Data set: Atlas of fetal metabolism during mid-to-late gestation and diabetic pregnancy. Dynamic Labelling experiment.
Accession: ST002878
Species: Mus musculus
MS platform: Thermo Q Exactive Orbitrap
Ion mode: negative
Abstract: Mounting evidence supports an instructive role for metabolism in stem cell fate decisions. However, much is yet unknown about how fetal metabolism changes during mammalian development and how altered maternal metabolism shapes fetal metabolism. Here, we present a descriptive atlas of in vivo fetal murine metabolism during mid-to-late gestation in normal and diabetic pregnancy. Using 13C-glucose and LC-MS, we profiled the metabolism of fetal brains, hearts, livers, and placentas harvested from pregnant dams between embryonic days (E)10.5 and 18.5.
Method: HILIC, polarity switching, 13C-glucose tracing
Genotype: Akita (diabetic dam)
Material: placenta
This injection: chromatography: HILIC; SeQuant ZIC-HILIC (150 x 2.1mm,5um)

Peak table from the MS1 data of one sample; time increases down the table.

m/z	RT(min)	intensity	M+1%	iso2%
181.072	21.39	8.2e3	-	-
182.987	21.44	9.4e3	-	-
452.799	21.44	9.0e3	-	-
398.839	21.50	1.4e4	-	-
458.850	21.50	9.6e3	-	-
221.117	21.50	9.4e3	-	-
156.955	21.61	1.8e4	-	-
569.935	21.61	1.2e4	-	-
199.132	21.61	1.0e4	-	-
224.082	21.61	7.7e3	-	-
254.930	21.66	3.1e4	-	-
215.055	21.66	1.2e4	-	-
469.976	21.66	1.1e4	-	-
183.101	21.66	9.2e3	-	-
574.781	21.66	9.1e3	-	-
137.023	21.72	1.1e4	-	-
437.825	21.72	1.0e4	-	-
94.007	21.77	3.1e4	-	-
171.959	21.77	1.2e4	-	-
338.863	21.77	1.0e4	-	-
386.846	21.83	1.0e4	-	-
132.029	21.83	9.7e3	-	-
447.994	21.88	2.0e4	-	-
170.081	21.88	1.8e4	-	-
96.996	21.94	2.6e4	-	-
262.144	21.94	1.2e4	-	-
198.948	21.94	9.7e3	-	-
288.069	21.99	1.9e4	-	-
332.907	21.99	1.9e4	-	-
123.030	21.99	1.3e4	-	-
514.814	21.99	1.2e4	-	-
161.082	21.99	1.2e4	-	-
71.012	21.99	1.1e4	-	-
183.066	21.99	1.1e4	-	-
84.044	22.05	9.3e3	-	-
135.066	22.10	1.3e4	-	-
397.836	22.16	1.2e4	-	-
139.075	22.16	9.1e3	-	-
356.864	22.21	1.1e4	-	-
126.066	22.21	8.9e3	-	-
